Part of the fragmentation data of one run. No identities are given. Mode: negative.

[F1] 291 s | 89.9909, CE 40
60.9924 100
61.9958 4
89.9911 5

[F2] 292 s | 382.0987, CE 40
56.5016 3
56.7402 2
60.9924 13
72.2850 2
78.7184 2
86.4796 3
88.9875 100
90.1291 2
179.5861 2
182.1069 2

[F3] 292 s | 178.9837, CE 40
59.0132 14
60.9924 27
71.0134 8
88.9877 100
90.9780 4
90.9978 9
96.9885 4
122.9590 4
134.9683 15
134.9882 7
150.9537 2

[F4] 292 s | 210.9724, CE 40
52.2617 87
54.5765 82
82.0023 89
97.4366 90
132.6918 100
138.9873 90
187.7203 86

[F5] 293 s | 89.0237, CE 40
60.9924 100

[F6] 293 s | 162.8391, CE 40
72.9926 6
78.6887 6
118.9924 36
128.5630 6
134.2535 6
162.8392 100

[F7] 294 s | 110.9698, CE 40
62.9365 62
92.0818 70
92.0861 100
110.9699 90

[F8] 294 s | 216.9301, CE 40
51.9364 6
88.9879 25
90.9710 81
126.9444 9
144.9455 100

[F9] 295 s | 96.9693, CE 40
78.9585 100
96.9691 16

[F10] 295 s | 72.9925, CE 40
53.5946 2
69.7742 2
72.9927 100

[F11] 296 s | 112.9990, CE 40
68.9952 100

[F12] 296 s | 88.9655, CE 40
60.9924 100

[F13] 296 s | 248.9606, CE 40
55.2141 62
59.3093 62
112.2597 65
112.9856 100
191.5042 70
192.9295 95

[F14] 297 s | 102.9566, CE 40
57.0338 4
59.0133 100
75.0084 4
88.9625 4
92.0839 8
96.9485 4

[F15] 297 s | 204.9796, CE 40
60.9924 22
61.0095 23
88.9877 100
104.0608 5
114.9848 9
116.9773 5
132.9951 23
160.9686 6

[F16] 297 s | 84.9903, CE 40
57.9925 100
67.0279 15

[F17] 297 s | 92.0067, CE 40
60.9924 39
62.9967 100
65.0139 70
72.9925 37

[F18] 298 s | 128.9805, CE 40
60.9926 52
88.9875 100
92.0837 46
110.9700 91

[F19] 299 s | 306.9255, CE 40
90.9710 30
144.9456 100
216.9307 14

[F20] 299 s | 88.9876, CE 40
60.9924 100
88.9876 71

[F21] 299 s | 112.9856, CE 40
68.9952 100
112.9857 4

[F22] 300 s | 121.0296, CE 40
50.1381 4
92.0820 4
98.5430 4
108.3160 4
121.0294 100

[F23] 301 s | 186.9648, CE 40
60.9924 22
75.9530 3
78.9587 6
88.9875 100
104.9480 4
132.9179 4
148.0099 4
151.8949 3
165.8267 4

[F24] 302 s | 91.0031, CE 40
60.9924 79
61.9959 50
62.9967 100
74.0436 12

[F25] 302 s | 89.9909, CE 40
60.9924 100
61.9958 4
89.9911 6

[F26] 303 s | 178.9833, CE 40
59.0131 11
60.9924 29
71.0135 7
88.9876 100
90.9777 2
90.9979 7
96.9881 3
122.9595 3
134.9683 14
134.9876 6

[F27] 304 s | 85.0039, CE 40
57.9927 5
85.0039 100

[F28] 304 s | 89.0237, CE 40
60.9924 100

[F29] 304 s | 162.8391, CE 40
59.0131 12
72.9926 13
118.9928 36
162.8392 100

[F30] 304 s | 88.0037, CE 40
51.4775 4
60.9924 100
67.6393 4
72.3738 4
78.0044 5
81.7368 4

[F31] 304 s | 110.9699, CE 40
51.7118 40
56.9915 36
91.7472 37
92.0840 100
108.7266 37
110.9699 44

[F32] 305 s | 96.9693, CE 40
78.9585 100
96.9691 14

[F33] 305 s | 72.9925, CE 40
50.2101 2
54.3728 2
54.5855 2
55.2370 2
55.4186 2
56.1973 2
56.4464 2
57.0264 2
57.6619 2
58.0833 2
58.6884 2
58.7511 2
58.7882 2
58.8990 2
61.0968 2
64.0836 2
65.7623 2
65.9999 2
66.4858 2
69.7897 2
70.2450 2
72.9926 100

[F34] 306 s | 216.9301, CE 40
53.4334 5
69.8101 5
73.3693 5
74.4794 6
88.9879 20
90.9712 45
144.9457 100

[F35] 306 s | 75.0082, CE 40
50.1577 2
51.8561 2
53.9961 2
61.0745 2
72.9923 8
75.0083 100

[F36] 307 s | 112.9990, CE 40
68.9952 100

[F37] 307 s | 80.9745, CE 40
63.5301 89
67.7920 95
75.9184 100

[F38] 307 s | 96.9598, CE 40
78.9585 100
96.9599 36

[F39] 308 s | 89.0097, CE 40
60.9924 100

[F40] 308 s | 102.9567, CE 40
50.9313 4
57.0338 5
59.0131 100
75.0080 4
92.0844 9

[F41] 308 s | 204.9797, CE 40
60.9925 24
61.0096 27
88.9875 100
114.9846 8
125.8728 7
132.9950 27
160.9670 8

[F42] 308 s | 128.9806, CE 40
59.9530 9
60.9926 39
77.9024 9
88.9876 100
92.0854 11
110.9701 95

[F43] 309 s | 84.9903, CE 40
55.0648 13
57.9928 100
61.9748 16
73.0849 13
83.0429 17

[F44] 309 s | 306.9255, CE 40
90.9710 31
144.9456 100
216.9308 14

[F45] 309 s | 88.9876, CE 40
60.9924 100
88.9876 64

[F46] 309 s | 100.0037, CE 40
72.9926 100
100.0038 16

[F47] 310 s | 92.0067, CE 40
60.9925 38
62.9967 100
65.0137 66
72.9928 21

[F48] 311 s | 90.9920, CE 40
60.9925 68
61.9960 21
62.9967 100
68.9292 12
72.9926 28
90.9921 60

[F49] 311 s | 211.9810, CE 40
63.0221 70
88.9877 63
92.0843 100
147.8692 73

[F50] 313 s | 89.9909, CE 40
60.9924 100
61.9958 4
89.9912 5

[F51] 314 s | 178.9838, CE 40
59.0133 8
60.9925 24
71.0135 6
88.9878 100
90.9976 9
96.9889 2
122.9594 2
134.9682 11
134.9883 6
150.9536 4

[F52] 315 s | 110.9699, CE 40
53.2428 92
63.3241 87
71.4104 95
76.2041 100
88.5651 93

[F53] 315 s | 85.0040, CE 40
57.9927 5
60.9864 1
85.0039 100

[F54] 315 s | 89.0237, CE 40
60.9924 100

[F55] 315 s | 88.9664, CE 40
60.9924 100

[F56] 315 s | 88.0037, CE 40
60.9925 100
65.7134 5
79.5564 5

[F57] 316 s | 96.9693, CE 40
78.9585 100
96.9691 17

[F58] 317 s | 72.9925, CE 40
62.4604 3
66.4287 2
72.9927 100

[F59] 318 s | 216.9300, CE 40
62.9032 6
88.9876 29
90.9707 60
92.0835 14
144.9457 100

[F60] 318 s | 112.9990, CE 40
68.9952 100

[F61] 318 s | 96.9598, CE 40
78.9585 100
96.9599 34

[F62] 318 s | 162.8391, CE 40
65.1097 11
68.8140 10
83.1996 9
88.4545 10
92.4412 10
103.4134 10
118.9929 58
124.6857 11
140.3958 10
162.8391 100

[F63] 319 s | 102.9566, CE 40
59.0132 100
69.9001 4
92.0849 4

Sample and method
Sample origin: Canis lupus familiaris
Acquired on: Thermo Q Exactive Orbitrap
Material: serum
Sample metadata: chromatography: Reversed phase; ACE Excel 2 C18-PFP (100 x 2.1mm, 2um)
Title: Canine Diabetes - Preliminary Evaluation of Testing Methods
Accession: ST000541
